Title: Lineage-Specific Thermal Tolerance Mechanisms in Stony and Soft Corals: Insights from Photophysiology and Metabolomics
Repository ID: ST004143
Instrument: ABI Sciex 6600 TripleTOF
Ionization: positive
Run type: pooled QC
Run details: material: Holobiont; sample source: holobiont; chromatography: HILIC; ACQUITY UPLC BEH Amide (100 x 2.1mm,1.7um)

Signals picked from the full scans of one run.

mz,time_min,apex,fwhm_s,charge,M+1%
298.274,3.11,1.3e6,3,-,-
353.135,3.11,1.3e6,9,-,-
525.219,3.11,1.3e6,10,-,-
647.258,3.11,1.2e6,12,-,-
649.272,3.11,1.2e6,13,-,-
572.245,3.11,1.2e6,3,-,-
323.124,3.11,1.2e6,5,-,-
378.129,3.11,1.2e6,7,-,-
251.179,3.11,1.1e6,3,-,-
410.156,3.11,1.1e6,9,-,-
654.567,3.11,1.1e6,12,1,45
365.134,3.11,1.1e6,7,-,-
505.292,3.11,1.1e6,6,-,-
121.040,3.11,9.9e5,3,-,-
510.343,3.12,7.1e6,3,1,31
452.314,3.12,6.8e6,3,1,23
340.248,3.12,5.6e6,3,1,25
182.031,3.12,3.2e6,3,-,-
502.293,3.12,2.9e6,4,1,46
361.274,3.12,2.5e6,3,-,-
488.359,3.12,1.8e6,3,-,-
113.046,3.12,1.0e6,20,-,-
268.104,3.13,1.3e7,7,-,-
544.340,3.13,2.1e6,4,-,-
143.004,3.13,1.4e6,9,-,-
178.069,3.13,1.3e6,36,-,-
166.072,3.13,1.2e6,9,-,-
442.353,3.13,1.2e6,5,-,-
252.904,3.13,1.0e6,4,-,-
159.017,3.13,1.0e6,14,-,-
275.074,3.14,2.1e6,3,-,-
486.310,3.14,1.4e6,3,-,-
450.200,3.14,1.1e6,3,-,-
576.354,3.15,6.9e6,6,1,35
538.424,3.15,2.7e6,3,1,34
361.161,3.15,2.2e6,15,-,-
444.369,3.15,1.7e6,7,-,-
159.067,3.15,1.2e6,81,-,-
127.073,3.15,1.2e6,99,-,-
610.432,3.16,4.5e6,3,1,33
387.140,3.16,1.8e6,7,-,-
467.226,3.16,1.8e6,5,-,-
430.353,3.16,1.5e6,5,-,-
438.321,3.16,1.4e6,5,-,-
440.338,3.16,1.3e6,3,-,-
177.066,3.17,1.4e7,37,-,-
321.167,3.17,1.0e7,3,-,-
363.140,3.17,8.6e6,7,1,14
524.408,3.17,6.4e6,3,1,29
462.343,3.17,4.6e6,3,-,-
301.042,3.17,3.0e6,4,-,-
305.719,3.17,2.6e6,2,-,-
123.040,3.17,2.5e6,5,-,-
453.210,3.17,2.4e6,3,-,-
202.046,3.17,1.6e6,3,-,-
176.058,3.17,1.5e6,23,-,-
409.122,3.17,1.4e6,5,-,-
103.050,3.17,1.0e6,46,-,-
182.140,3.19,2.7e6,4,-,-
418.182,3.19,2.0e6,4,-,-
156.150,3.19,2.0e6,13,-,-
480.332,3.19,2.0e6,3,-,-
299.160,3.19,1.7e6,4,-,-
432.198,3.19,1.4e6,9,-,-
535.240,3.19,1.3e6,5,-,-
658.247,3.19,1.2e6,9,-,-
518.493,3.20,4.9e6,4,1,38
643.518,3.20,4.8e6,4,1,38
290.123,3.20,3.6e6,5,-,-
277.139,3.20,2.5e6,4,-,-
216.123,3.20,2.3e6,4,-,-
797.309,3.20,2.0e6,16,-,-
186.077,3.20,1.3e6,45,-,-
625.507,3.20,1.1e6,4,-,-
158.071,3.20,1.0e6,48,-,-
936.372,3.20,1.0e6,13,-,-
314.233,3.21,1.4e7,3,1,18
522.392,3.21,1.0e7,3,1,32
532.374,3.21,7.8e6,3,1,27
428.337,3.21,6.1e6,4,1,28
592.383,3.21,3.2e6,3,1,48
198.124,3.21,3.1e6,5,-,-
608.361,3.21,1.3e6,3,-,-
500.484,3.21,1.0e6,3,-,-
578.369,3.22,1.4e7,5,1,35
416.337,3.22,5.8e6,5,1,29
126.066,3.22,2.3e6,15,-,-
174.124,3.22,2.1e6,4,-,-
245.113,3.22,1.4e6,13,-,-
417.173,3.22,1.3e6,4,-,-
502.293,3.23,4.5e6,3,1,25
628.443,3.23,3.0e6,4,1,41
180.102,3.23,2.7e6,3,-,-
508.377,3.23,1.5e6,5,-,-
518.359,3.23,1.5e6,3,-,-
254.161,3.24,5.2e6,7,-,-
582.401,3.24,3.9e6,5,1,32
412.306,3.24,2.7e6,6,1,25
558.229,3.24,1.6e6,9,-,-
209.151,3.25,8.4e6,3,-,-
450.335,3.25,6.5e6,3,1,22
414.322,3.25,4.0e6,4,1,22
330.166,3.25,3.8e6,5,1,15
303.119,3.25,2.7e6,7,-,-
432.324,3.25,2.5e6,3,-,-
194.118,3.25,2.2e6,4,-,-
319.114,3.26,2.9e6,4,-,-
300.192,3.26,2.4e6,3,-,-
351.301,3.27,1.4e7,5,1,20
100.112,3.27,8.7e6,8,1,6
312.217,3.27,8.5e6,3,1,18
480.309,3.27,2.7e6,3,-,-
210.080,3.27,1.2e6,5,-,-
410.290,3.29,2.5e6,5,1,24
538.263,3.29,2.3e6,3,-,-
561.862,3.29,1.8e6,3,-,-
266.212,3.29,1.4e6,5,-,-
468.345,3.30,1.2e7,3,1,24
112.051,3.30,8.9e6,5,-,-
406.154,3.30,3.0e6,4,-,-
81.045,3.30,1.1e6,49,-,-
490.328,3.30,1.1e6,3,-,-
132.102,3.31,1.4e7,3,1,8
277.139,3.31,9.6e6,3,1,11
174.124,3.32,1.3e7,3,-,-
219.098,3.32,1.1e7,20,1,8
402.322,3.32,2.6e6,3,-,-
201.088,3.32,2.2e6,30,-,-
400.306,3.32,2.2e6,5,1,26
600.411,3.32,1.7e6,4,-,-
256.166,3.32,1.5e6,3,-,-
272.124,3.32,1.1e6,19,-,-
427.390,3.33,5.0e6,3,1,29
454.330,3.33,1.9e6,3,-,-
673.528,3.33,1.2e6,3,-,-
394.343,3.34,1.5e7,5,1,25
142.035,3.34,1.3e7,17,-,-
178.134,3.34,1.3e7,4,1,11
112.087,3.34,4.6e6,4,-,-
214.166,3.34,4.4e6,3,-,-
141.102,3.34,4.3e6,6,-,-
170.140,3.34,3.2e6,3,-,-
74.097,3.34,3.1e6,25,-,-
349.285,3.34,2.1e6,6,1,22
415.157,3.34,1.9e6,5,-,-
70.065,3.34,1.5e6,3,-,-
143.129,3.34,1.2e6,3,-,-
413.374,3.35,2.8e6,3,-,-
188.128,3.35,2.3e6,4,-,-
659.513,3.35,2.1e6,4,1,37
534.489,3.35,1.6e6,4,1,33
508.291,3.36,1.3e6,3,-,-
124.024,3.37,1.3e7,17,-,-
299.160,3.37,7.3e6,3,1,15
418.182,3.37,2.1e6,13,1,25
709.257,3.37,2.0e6,7,1,36
399.358,3.38,6.9e6,3,1,22
347.183,3.38,2.6e6,3,-,-
266.069,3.38,1.6e6,6,-,-
174.113,3.38,1.5e6,10,-,-
202.071,3.38,1.1e6,7,-,-
388.306,3.40,6.3e6,3,1,25
386.290,3.40,5.8e6,4,1,25
174.149,3.40,5.5e6,5,-,-
195.135,3.40,5.4e6,3,-,-
88.112,3.41,3.9e6,3,-,-
398.290,3.41,2.4e6,4,1,34
247.129,3.41,1.3e6,3,-,-
592.349,3.41,1.2e6,4,-,-
968.660,3.42,1.8e6,3,1,62
115.123,3.42,1.3e6,13,-,-
453.210,3.42,1.0e6,3,-,-
384.275,3.43,4.1e6,4,1,26
436.215,3.43,1.2e6,11,-,-
695.242,3.44,2.5e6,6,1,33
940.628,3.44,1.5e6,3,1,61
382.259,3.44,1.2e6,3,-,-
286.201,3.45,1.4e7,3,1,15
256.166,3.45,6.6e6,3,-,-
434.340,3.45,3.9e6,3,1,28
263.124,3.45,2.1e6,3,-,-
440.206,3.46,1.4e6,8,-,-
232.039,3.46,1.0e6,3,-,-
286.176,3.47,2.9e6,3,-,-
305.318,3.47,2.2e6,3,-,-
233.113,3.47,1.6e6,4,-,-
451.256,3.47,1.1e6,3,-,-
455.189,3.48,6.9e6,3,1,22
254.100,3.48,5.8e6,5,-,-
250.080,3.48,3.9e6,4,-,-
168.124,3.48,3.3e6,4,-,-
244.082,3.48,2.7e6,5,-,-
122.024,3.48,2.1e6,5,-,-
339.104,3.48,2.0e6,5,1,25
412.106,3.48,1.9e6,4,1,30
192.105,3.48,1.8e6,3,-,-
171.029,3.48,1.4e6,4,-,-
357.114,3.48,1.3e6,4,-,-
266.054,3.48,1.2e6,5,-,-
213.076,3.48,9.9e5,5,-,-
182.045,3.50,8.6e6,5,1,8
140.034,3.50,7.7e6,5,-,-
154.014,3.50,5.4e6,5,-,-
185.045,3.50,3.6e6,5,-,-
222.074,3.50,3.2e6,4,-,-
266.064,3.50,3.2e6,5,-,-
358.098,3.50,2.5e6,5,1,27
314.108,3.50,2.3e6,4,-,-
259.081,3.50,2.1e6,5,-,-
352.098,3.50,1.9e6,5,-,-
330.116,3.50,1.6e6,5,-,-
136.003,3.50,1.5e6,5,-,-
199.060,3.50,1.5e6,5,-,-
392.139,3.50,1.5e6,3,-,-
314.064,3.50,1.4e6,5,-,-
228.098,3.50,1.2e6,5,-,-
157.050,3.50,1.2e6,5,-,-
467.225,3.51,4.9e6,3,-,-
584.209,3.51,2.3e6,5,1,33
152.071,3.52,2.7e6,4,-,-
216.079,3.52,1.1e6,3,-,-
372.274,3.52,9.9e5,5,-,-
307.224,3.53,3.8e6,6,1,16
482.347,3.53,1.3e6,9,-,-
452.808,3.54,2.7e6,7,2,62
677.372,3.54,1.3e6,3,-,-
697.341,3.55,4.6e6,3,1,36
351.253,3.55,2.9e6,4,1,22
666.455,3.55,2.9e6,3,2,79
294.229,3.55,2.5e6,5,-,-
220.012,3.55,2.1e6,4,-,-
261.039,3.55,1.6e6,4,-,-
247.093,3.55,1.6e6,3,-,-
695.325,3.55,1.4e6,3,-,-
84.045,3.55,1.2e6,24,-,-
124.039,3.56,1.5e7,3,1,7
404.166,3.56,4.0e6,9,1,21
235.990,3.56,1.9e6,4,-,-
116.107,3.58,5.1e6,4,-,-
246.097,3.58,2.4e6,5,-,-
360.274,3.59,1.5e6,3,-,-
214.071,3.59,1.1e6,5,-,-
471.416,3.59,1.1e6,3,-,-
170.048,3.59,1.1e6,3,-,-
142.098,3.61,2.0e6,4,-,-
101.060,3.61,1.1e6,3,-,-
382.281,3.62,8.2e6,4,1,20
457.400,3.62,4.4e6,3,1,30
180.150,3.62,2.5e6,5,-,-
570.193,3.62,2.4e6,8,1,43
349.237,3.62,1.7e6,4,-,-
695.325,3.62,1.3e6,3,1,27
566.382,3.63,9.8e6,3,1,30
594.364,3.63,1.5e6,3,-,-
697.341,3.63,1.4e6,3,-,-
467.385,3.63,1.2e6,3,-,-
241.119,3.64,1.3e6,14,-,-
205.082,3.64,1.3e6,20,-,-
425.374,3.65,4.6e6,3,1,26
465.366,3.65,2.1e6,4,-,-
525.375,3.65,1.9e6,3,1,53
303.119,3.65,1.4e6,13,-,-
135.015,3.65,1.1e6,5,-,-
182.081,3.65,1.0e6,40,-,-
258.145,3.66,5.3e6,7,1,11
552.366,3.66,3.0e6,3,-,-
351.287,3.66,2.8e6,4,-,-
199.071,3.66,1.9e6,7,-,-
453.209,3.67,1.1e7,3,1,19
441.369,3.67,2.4e6,3,-,-
247.167,3.67,2.0e6,36,-,-
214.109,3.67,1.1e6,58,-,-
180.102,3.67,9.9e5,4,-,-
429.369,3.68,1.3e7,3,1,28
176.128,3.68,4.0e6,4,-,-
218.118,3.68,1.4e6,4,-,-
200.093,3.68,1.3e6,109,-,-
201.113,3.68,1.0e6,68,-,-
215.053,3.69,6.9e6,4,1,9
538.351,3.69,2.3e6,3,-,-
464.358,3.69,2.3e6,3,-,-
209.084,3.69,1.1e6,3,-,-
260.186,3.70,1.3e7,3,1,17
160.097,3.70,4.5e6,15,-,-
212.176,3.70,3.6e6,10,1,12
160.037,3.70,2.3e6,3,-,-
196.108,3.70,1.2e6,5,-,-
96.045,3.70,9.9e5,48,-,-
397.342,3.72,3.8e6,3,-,-
94.065,3.72,2.8e6,5,-,-
242.150,3.72,2.4e6,5,-,-
497.344,3.72,2.1e6,3,1,50
437.335,3.72,1.8e6,3,-,-
184.119,3.72,1.2e6,2,-,-
172.097,3.73,1.3e7,3,1,8
455.177,3.73,4.1e6,5,1,21
252.134,3.73,2.0e6,11,-,-
158.129,3.73,2.0e6,10,-,-
190.122,3.73,1.9e6,3,-,-
215.139,3.73,1.9e6,4,-,-
207.149,3.73,1.6e6,3,-,-
190.108,3.74,4.1e6,5,-,-
291.070,3.74,1.1e6,13,-,-
232.142,3.75,4.1e6,3,-,-
337.094,3.75,3.7e6,5,1,17
214.119,3.75,2.0e6,3,-,-
253.127,3.75,1.3e6,3,-,-
171.113,3.75,1.1e6,3,-,-
401.337,3.76,8.2e6,3,1,25
262.092,3.77,6.6e6,5,1,11
137.046,3.77,3.2e6,15,-,-
154.050,3.77,1.6e6,5,-,-
402.285,3.78,1.4e6,3,-,-
344.083,3.78,1.1e6,21,-,-
284.074,3.78,1.0e6,4,-,-
84.081,3.79,8.0e6,5,1,6
162.113,3.79,5.6e6,4,-,-
162.058,3.79,2.7e6,4,-,-
388.219,3.79,1.5e6,3,-,-
152.057,3.80,2.2e6,5,-,-
467.160,3.80,1.9e6,3,-,-
304.132,3.81,9.1e6,5,1,14
439.194,3.81,3.4e6,3,-,-
182.115,3.81,1.5e6,4,-,-
428.264,3.81,1.2e6,3,-,-
100.112,3.83,4.2e6,9,-,-
436.327,3.83,2.9e6,3,1,27
168.077,3.83,1.3e6,5,-,-
140.082,3.84,1.1e7,4,-,-
175.109,3.85,2.6e6,3,-,-
184.064,3.86,7.6e6,5,-,-
212.068,3.87,4.4e6,4,-,-
175.110,3.87,4.1e6,3,-,-
256.103,3.87,3.4e6,4,1,20
369.200,3.87,2.2e6,3,-,-
272.080,3.87,2.1e6,4,-,-
232.165,3.87,1.9e6,5,-,-
127.063,3.87,1.2e6,4,-,-
115.050,3.87,1.2e6,105,-,-
87.068,3.87,1.0e6,3,-,-
315.192,3.87,9.8e5,3,-,-
368.266,3.88,9.3e6,5,1,20
252.232,3.88,3.2e6,9,-,-
337.321,3.88,2.7e6,9,1,36
330.214,3.88,2.1e6,3,-,-
440.206,3.88,1.3e6,3,-,-
98.097,3.88,1.2e6,5,-,-
130.098,3.88,1.1e6,3,-,-
265.155,3.88,9.9e5,4,-,-
154.053,3.89,3.5e6,5,-,-
267.098,3.90,2.7e6,9,-,-
259.092,3.90,1.4e6,8,-,-
128.082,3.90,1.4e6,6,-,-
397.161,3.91,1.5e7,10,1,21
437.153,3.91,4.4e6,9,1,20
258.097,3.91,2.9e6,9,-,-
418.182,3.91,2.9e6,7,-,-
272.113,3.91,2.7e6,6,-,-
282.191,3.91,2.7e6,9,-,-
432.198,3.91,2.7e6,7,-,-
298.090,3.91,2.5e6,6,-,-
290.123,3.91,2.3e6,12,-,-
543.230,3.91,2.3e6,10,-,-
295.122,3.91,2.1e6,3,-,-
168.066,3.91,1.8e6,4,-,-
353.135,3.91,1.6e6,9,-,-
182.045,3.91,1.4e6,10,-,-
168.029,3.91,1.4e6,9,-,-
227.066,3.91,1.3e6,6,-,-
279.098,3.91,1.2e6,10,-,-
307.091,3.91,1.2e6,7,-,-
302.134,3.91,1.2e6,6,-,-
323.124,3.91,1.1e6,12,-,-
722.461,3.91,9.9e5,5,-,-
423.137,3.93,6.4e6,7,1,20
226.144,3.93,5.2e6,8,-,-
351.119,3.93,4.2e6,9,1,18
337.103,3.93,3.6e6,9,1,25
392.145,3.93,1.9e6,11,-,-
548.185,3.93,1.9e6,7,1,28
509.196,3.93,1.8e6,11,-,-
547.214,3.93,1.7e6,9,-,-
371.145,3.93,1.6e6,8,-,-
439.111,3.93,1.6e6,9,-,-
265.082,3.93,1.6e6,9,-,-
378.130,3.93,1.5e6,7,-,-
172.097,3.93,1.5e6,4,-,-
444.259,3.93,1.3e6,5,-,-
312.106,3.93,1.3e6,7,-,-
365.134,3.93,1.2e6,5,-,-
311.124,3.93,1.1e6,10,-,-
309.108,3.93,1.1e6,11,-,-
561.230,3.93,1.1e6,11,-,-
293.113,3.93,1.0e6,9,-,-
446.213,3.93,9.9e5,6,-,-
175.050,3.94,1.6e6,11,-,-
557.246,3.94,1.5e6,11,-,-
512.335,3.95,1.7e6,6,1,33
453.127,3.95,1.1e6,9,-,-
158.118,3.96,1.1e7,4,1,9
